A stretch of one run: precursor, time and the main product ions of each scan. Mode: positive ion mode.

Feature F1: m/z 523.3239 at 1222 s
104.0640,5349; 159.1140,433; 180.9190,696; 184.0970,7168; 185.1221,2702; 365.3430,1849; 381.3500,998; 403.2591,1795; 463.3060,9999; 505.2711,1047; 505.7200,480

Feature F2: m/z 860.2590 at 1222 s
81.0600,635; 95.0601,1071; 109.1370,1261; 127.1291,1456; 221.1340,670; 264.1471,760; 282.2650,9999; 441.2920,9394; 442.3250,8651

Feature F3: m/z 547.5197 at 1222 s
209.8301,406; 210.1871,9999; 227.2670,4367; 530.4990,1224; 547.5120,1927

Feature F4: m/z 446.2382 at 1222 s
71.0490,533; 72.9940,2176; 73.9680,746; 81.0590,428; 91.0550,2438; 92.0380,651; 99.0001,9481; 102.0580,1089; 119.0311,669; 139.0850,628; 149.0410,2046; 149.9410,469; 167.0520,1413; 168.1100,535; 184.1010,634; 184.9840,1043; 202.1030,1387; 202.8971,1036; 203.2330,657; 204.1760,2688; 205.1131,942; 223.0201,442; 225.0410,576; 226.0360,903; 241.0330,660; 268.9731,465; 285.1831,902; 325.9471,814; 334.8721,637; 340.8590,506; 341.9411,1193; 343.8801,405; 358.2961,449; 358.9550,3708; 359.9920,9999; 430.1960,443

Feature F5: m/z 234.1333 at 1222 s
56.9180,1116; 59.0700,704; 66.9510,549; 70.9660,1014; 73.0141,414; 83.0691,2312; 84.0451,421; 88.9921,866; 92.9660,1185; 99.1100,591; 101.0040,1689; 110.9781,5769; 121.9471,643; 123.1410,417; 128.9471,861; 136.1091,830; 137.9510,507; 147.0341,852; 155.0810,8069; 160.0420,485; 173.0090,9999; 174.0511,658; 177.9501,485; 179.1310,413; 188.1660,701; 199.0231,1822; 206.0490,1134; 217.1411,9816

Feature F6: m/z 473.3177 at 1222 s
123.0551,514; 202.0310,467; 305.1120,1380; 361.1281,9999; 417.3530,5058

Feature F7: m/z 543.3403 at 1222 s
85.1140,561; 86.0870,611; 102.1271,5966; 104.1431,6562; 184.0610,9999; 203.1510,419; 442.3120,1460; 457.4300,442; 485.2961,2158; 526.3810,565

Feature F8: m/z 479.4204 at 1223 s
88.0671,1747; 142.0440,9999; 143.0430,3195

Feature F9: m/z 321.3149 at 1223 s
54.9621,4360; 55.9630,945; 56.9891,5424; 58.0080,1211; 66.9471,3396; 69.0290,9823; 71.0070,3222; 72.0220,1249; 81.0770,5161; 82.0720,2473; 83.1040,8383; 84.0800,2285; 84.9611,2092; 93.1040,962; 95.0711,5937; 96.0710,2372; 98.1070,2702; 108.0501,956; 109.1250,4638; 110.0790,2727; 111.1531,4387; 112.0651,1813; 121.0800,2309; 122.0720,2203; 123.0640,3088; 124.0661,1748; 125.0660,1075; 135.1290,2534; 136.1540,1575; 137.1560,1247; 138.0211,985; 149.0930,1658; 150.1640,1531; 151.1571,1357; 164.0880,959; 304.3630,9999

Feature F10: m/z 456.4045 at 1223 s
78.0680,405; 100.1070,522; 118.1031,507; 142.1451,9999; 174.1331,6078; 283.3250,5615; 316.2440,507; 356.2440,1666

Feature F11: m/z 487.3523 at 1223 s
139.0970,690; 157.0840,991; 319.0930,1316; 346.2111,1031; 375.2321,9999; 431.2730,8012

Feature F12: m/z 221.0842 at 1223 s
44.9150,590; 56.9280,561; 69.0190,552; 73.0940,2861; 74.9771,1345; 83.0141,497; 91.0971,2922; 93.0620,1316; 95.1100,709; 121.0301,525; 139.1510,429; 149.0150,9999; 163.0410,563; 177.0750,818; 209.0230,1379; 211.0280,452

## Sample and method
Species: Homo sapiens
Acquired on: Orbitrap Eclipse
Material: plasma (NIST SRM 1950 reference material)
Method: MS/MS in quadrupole linear ion trap
Data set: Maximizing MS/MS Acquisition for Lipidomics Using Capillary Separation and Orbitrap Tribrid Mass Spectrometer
